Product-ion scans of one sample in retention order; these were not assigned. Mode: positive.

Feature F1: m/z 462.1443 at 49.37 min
# Ion m/z	I(rel)
95.085	63
140.995	64
149.044	541
150.044	84
159.954	44
166.006	38
167.055	54
177.013	38
195.210	34
197.019	52
225.042	72
325.984	86
341.017	165
342.017	657
351.100	41
359.027	364
360.028	999
430.088	59
439.258	35

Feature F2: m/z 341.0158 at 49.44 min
# Ion m/z	I(rel)
109.129	49
123.075	52
137.134	23
165.139	29
249.198	40
267.147	134
285.267	201
323.400	35
324.927	999
325.926	49
326.957	21

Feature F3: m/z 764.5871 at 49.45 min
# Ion m/z	I(rel)
93.069	23
95.085	48
105.070	21
109.101	25
117.069	21
119.086	25
121.101	24
124.999	23
184.073	999
185.077	29
266.284	122
324.977	21
370.273	61
401.268	44
420.287	28
578.520	27
579.525	110
623.499	185
651.496	21
666.457	101

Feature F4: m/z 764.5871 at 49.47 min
# Ion m/z	I(rel)
169.069	48
184.059	517
198.168	42
326.194	66
344.861	58
352.290	67
364.396	52
370.431	115
383.339	74
401.397	156
420.327	202
422.291	63
518.334	69
557.493	78
577.623	108
579.632	183
621.616	110
622.723	249
623.557	554
666.592	843
677.444	54
684.710	47
704.400	66
708.324	240
745.719	121
746.641	999
748.490	297
750.355	74

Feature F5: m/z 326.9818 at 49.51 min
# Ion m/z	I(rel)
310.963	10
311.959	8
326.984	999

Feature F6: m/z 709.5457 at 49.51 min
# Ion m/z	I(rel)
125.000	24
184.073	999
185.077	345
186.077	270
187.081	37

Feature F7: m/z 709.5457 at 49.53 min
# Ion m/z	I(rel)
183.962	999
184.967	439
185.985	316
186.936	29

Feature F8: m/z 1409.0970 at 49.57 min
# Ion m/z	I(rel)
685.670	27
703.642	607
704.624	32
706.547	747
717.595	26
720.604	85
886.772	26
889.579	999
890.389	33

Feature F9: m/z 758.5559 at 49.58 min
# Ion m/z	I(rel)
183.980	999
184.963	313
186.107	111

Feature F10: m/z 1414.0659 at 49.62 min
# Ion m/z	I(rel)
706.574	837
707.528	999
708.522	310
720.537	128
721.542	156
722.508	42
889.598	42
890.700	85
891.694	32
1354.053	30
1355.027	32

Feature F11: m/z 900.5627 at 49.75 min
# Ion m/z	I(rel)
435.275	74
484.278	97
485.094	95
545.489	138
561.653	39
621.563	65
628.018	110
640.691	117
653.619	106
715.431	999
801.599	93
802.437	205
803.449	69
820.779	91
825.476	101
844.390	41
881.954	343
882.635	315
883.707	47

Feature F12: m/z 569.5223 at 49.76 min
# Ion m/z	I(rel)
149.141	76
267.326	57
315.275	146
390.322	108
429.317	50
458.349	171
513.171	92
541.660	108
551.637	999
552.572	316
563.984	42

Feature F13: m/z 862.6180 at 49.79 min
# Ion m/z	I(rel)
367.343	23
520.464	256
538.574	82
677.570	782
678.618	25
700.673	33
764.711	38
819.893	22
844.689	999
845.410	34

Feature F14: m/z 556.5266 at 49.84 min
# Ion m/z	I(rel)
341.297	24
365.422	75
370.338	49
499.314	397
500.282	999
501.205	35
538.295	132
538.937	180

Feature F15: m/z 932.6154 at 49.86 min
# Ion m/z	I(rel)
269.277	23
287.019	32
341.313	63
348.268	71
349.169	29
450.531	23
529.428	25
530.481	38
547.401	135
548.444	141
627.567	999
760.538	29
877.647	24
914.787	111

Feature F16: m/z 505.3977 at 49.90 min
# Ion m/z	I(rel)
151.042	208
165.127	201
217.745	170
239.156	496
265.266	589
337.360	204
427.292	238
446.480	509
469.338	453
486.161	999

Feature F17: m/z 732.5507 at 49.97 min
# Ion m/z	I(rel)
184.047	999
283.033	382
547.689	570
575.590	400
675.563	439
703.143	252
714.623	153

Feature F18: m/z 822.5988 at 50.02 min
# Ion m/z	I(rel)
184.030	999
436.168	74
528.507	24
610.368	67
627.644	254
637.444	52
660.691	34
667.627	28
704.417	33
743.384	45
758.932	55
766.384	73
786.711	45
804.693	74
805.739	26

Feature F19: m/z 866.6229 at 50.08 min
# Ion m/z	I(rel)
289.925	999
482.360	706
532.105	464
649.602	344
673.498	592
783.748	861
798.511	458

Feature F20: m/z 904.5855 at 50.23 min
# Ion m/z	I(rel)
285.296	288
372.299	105
397.357	119
399.418	151
478.400	471
536.576	143
551.307	125
576.601	59
595.826	24
620.369	206
627.650	260
651.539	128
714.742	175
720.453	67
721.192	56
762.551	62
785.381	50
841.888	135
844.605	771
845.602	999
846.222	142
847.034	97
868.788	137
886.741	806
887.563	130

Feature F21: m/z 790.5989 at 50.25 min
# Ion m/z	I(rel)
184.073	999
209.012	33
217.937	32
244.947	34
295.876	30
341.304	128
370.275	53
481.110	34
514.087	31
605.535	123
649.512	77
651.533	56
665.711	30
692.557	248
749.803	33

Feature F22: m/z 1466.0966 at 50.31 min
# Ion m/z	I(rel)
732.556	899
733.561	999
734.571	128
746.597	148
747.583	165
915.736	55
916.645	63
1406.041	56

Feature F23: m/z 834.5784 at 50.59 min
# Ion m/z	I(rel)
184.050	999
185.100	80
505.299	62
507.236	61
549.196	99
551.203	133
627.552	73
649.630	158
651.005	105
715.656	40
736.647	132
747.666	154
755.720	148
764.642	56
816.564	157

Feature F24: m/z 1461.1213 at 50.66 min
# Ion m/z	I(rel)
729.602	604
730.802	46
731.680	32
732.545	769
743.645	42
746.577	85
912.711	28
913.783	24
915.578	999

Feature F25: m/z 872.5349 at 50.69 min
# Ion m/z	I(rel)
120.966	188
124.037	72
222.013	999
443.252	21
651.534	87
673.515	214

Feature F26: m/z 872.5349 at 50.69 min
# Ion m/z	I(rel)
221.951	766
651.541	166
673.529	790
771.486	999

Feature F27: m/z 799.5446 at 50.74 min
# Ion m/z	I(rel)
120.966	245
124.037	74
184.073	946
185.076	75
195.002	999
196.007	153
197.008	119
222.013	760
313.272	52
339.287	141
341.304	282
343.252	48
404.866	57
440.725	51
459.247	72
490.700	47
605.543	76
627.516	73
644.547	50
657.372	46

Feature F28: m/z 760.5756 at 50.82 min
# Ion m/z	I(rel)
166.072	37
184.071	999
185.000	31
186.107	49
282.091	32
340.866	51
377.169	51
475.067	64
476.197	32
495.332	122
506.120	25
522.516	58
598.250	27
640.627	40
650.994	66
673.513	43
674.217	43
680.299	28
719.339	61
735.025	94

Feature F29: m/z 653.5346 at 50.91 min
# Ion m/z	I(rel)
135.155	174
143.028	265
146.171	197
157.001	251
159.195	333
166.013	222
173.050	212
176.179	166
178.126	163
183.039	204
199.158	148
201.129	373
202.162	202
211.058	545
213.176	249
267.240	197
294.264	175
295.195	225
327.369	144
341.340	326
342.200	880
343.367	565
367.258	999
369.042	806
452.477	185
495.507	148
579.596	158
635.667	326

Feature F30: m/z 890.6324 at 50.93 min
# Ion m/z	I(rel)
195.120	28
392.447	34
607.338	20
639.958	36
671.423	37
693.593	35
707.397	999
708.507	77
718.762	23
719.887	27
742.592	32
778.691	44
804.053	70
829.531	43
830.525	65
831.390	157
832.521	222
833.955	62
848.540	51
872.875	101
873.866	96

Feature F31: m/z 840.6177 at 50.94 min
# Ion m/z	I(rel)
184.050	33
370.151	24
594.342	27
624.674	28
652.599	37
653.624	403
654.616	154
655.589	999
657.475	227
658.378	49
690.323	29
699.646	69
729.456	20
742.754	79
777.522	27
781.388	267
782.624	133
784.609	28
806.593	36

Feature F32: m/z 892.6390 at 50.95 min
# Ion m/z	I(rel)
341.397	38
385.196	111
479.481	35
496.159	28
521.201	176
564.279	158
606.114	27
606.932	32
608.292	58
627.572	51
628.776	33
630.510	28
643.528	36
644.560	26
651.533	99
705.889	68
706.615	28
707.564	289
709.469	324
725.354	55
751.568	28
770.598	38
794.508	162
805.510	115
832.630	82
833.806	283
834.670	999
874.685	180

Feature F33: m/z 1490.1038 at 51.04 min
# Ion m/z	I(rel)
732.621	878
733.613	203
746.597	134
747.599	25
758.601	999
759.600	240
772.608	133
773.689	36
915.635	41
941.674	58
1431.130	51
1432.148	22

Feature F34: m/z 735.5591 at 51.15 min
# Ion m/z	I(rel)
124.999	41
184.073	999
185.076	334
186.077	244
187.081	31

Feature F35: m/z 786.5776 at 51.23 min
# Ion m/z	I(rel)
125.000	40
184.073	999
185.077	416
186.077	433
187.081	90

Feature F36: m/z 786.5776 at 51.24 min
# Ion m/z	I(rel)
184.032	999
185.127	310
185.973	611
186.982	27
502.250	100
520.366	41
663.450	92
688.801	112
726.929	48

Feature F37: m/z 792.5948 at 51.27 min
# Ion m/z	I(rel)
184.006	999
392.269	33
609.475	62
623.574	624
624.612	67
651.585	107
652.714	61
694.730	25
774.530	92
775.615	30

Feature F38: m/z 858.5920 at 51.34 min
# Ion m/z	I(rel)
184.030	764
500.229	110
544.199	77
554.375	48
651.440	374
673.524	999
760.435	349
771.401	97
783.988	42

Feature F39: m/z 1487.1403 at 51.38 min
# Ion m/z	I(rel)
705.695	565
782.576	961
783.465	32
796.774	97
885.848	22
941.686	52
965.557	999
966.188	31
1427.837	38

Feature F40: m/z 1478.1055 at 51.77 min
# Ion m/z	I(rel)
718.710	98
720.567	659
734.582	129
758.710	999
759.321	46
772.583	96
779.342	36
788.484	71
903.744	89
941.976	71
1419.091	80

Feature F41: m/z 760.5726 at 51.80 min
# Ion m/z	I(rel)
184.002	999
184.967	328
185.981	117

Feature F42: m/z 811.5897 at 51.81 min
# Ion m/z	I(rel)
125.000	39
184.073	999
185.076	309
186.077	211
187.080	27

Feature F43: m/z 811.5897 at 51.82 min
# Ion m/z	I(rel)
184.015	999
185.046	376
186.032	253
187.097	28
713.562	79

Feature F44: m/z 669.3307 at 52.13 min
# Ion m/z	I(rel)
199.101	160
227.265	54
283.292	147
295.306	31
311.313	42
342.424	269
359.368	64
361.152	111
405.213	131
438.791	410
451.410	119
465.409	124
478.375	263
482.668	83
493.531	138
533.549	109
537.193	240
545.471	79
571.457	284
574.717	161
595.460	134
606.138	95
611.480	137
624.461	154
651.657	999
652.707	152

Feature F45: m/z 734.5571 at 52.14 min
# Ion m/z	I(rel)
184.020	999
184.998	311
186.151	60
496.460	25
716.570	22

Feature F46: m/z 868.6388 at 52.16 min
# Ion m/z	I(rel)
246.043	252
314.794	203
357.077	181
376.258	202
508.245	336
516.425	254
564.280	605
584.470	202
587.455	222
612.473	189
621.418	319
623.519	329
628.255	426
683.954	316
685.422	466
700.557	290
727.604	296
733.470	229
734.433	355
770.718	587
772.643	188
780.402	495
781.407	433
807.327	284
809.570	261
834.357	181
840.533	197
850.827	999

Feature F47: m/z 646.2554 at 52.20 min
# Ion m/z	I(rel)
112.880	66
129.880	62
247.146	56
255.850	74
272.081	61
309.115	58
441.204	66
540.518	63
547.242	61
646.256	999

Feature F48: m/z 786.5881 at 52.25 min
# Ion m/z	I(rel)
184.012	999
185.014	268
185.978	126
645.594	80
743.475	85

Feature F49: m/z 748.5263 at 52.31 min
# Ion m/z	I(rel)
184.003	999
185.074	169
186.129	116
290.254	28
361.313	180
388.271	934
389.260	26
524.270	32
577.767	30
602.597	27
624.487	765
688.693	28
693.435	53
729.601	23
730.559	262

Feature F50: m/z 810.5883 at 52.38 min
# Ion m/z	I(rel)
183.973	999
185.106	115
186.050	25
207.960	33
340.423	20
522.345	37
751.517	71
792.663	45

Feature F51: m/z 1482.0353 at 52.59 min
# Ion m/z	I(rel)
140.043	50
141.052	53
150.049	47
160.155	52
184.073	999
217.277	46
222.797	45
308.279	62
317.316	50
330.817	43
350.975	43
365.859	53
381.364	44
433.703	44
565.889	51
591.971	50
600.511	61
601.535	57
621.458	44
699.940	47
703.279	46
707.354	47
717.351	54
926.074	49
953.488	49
1263.127	119
1297.343	60
1298.311	145

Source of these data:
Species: Mus musculus
Instrument: LTQ Orbitrap Velos
Run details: strain: C57BL/6J; treatment: wild-type West Nile virus; method: LC-MS/MS lipidomics, positive mode, C18 150 mm; extract: MPLEx chloroform/methanol, lipid phase; material: brain cortex; time: 6 days
Title: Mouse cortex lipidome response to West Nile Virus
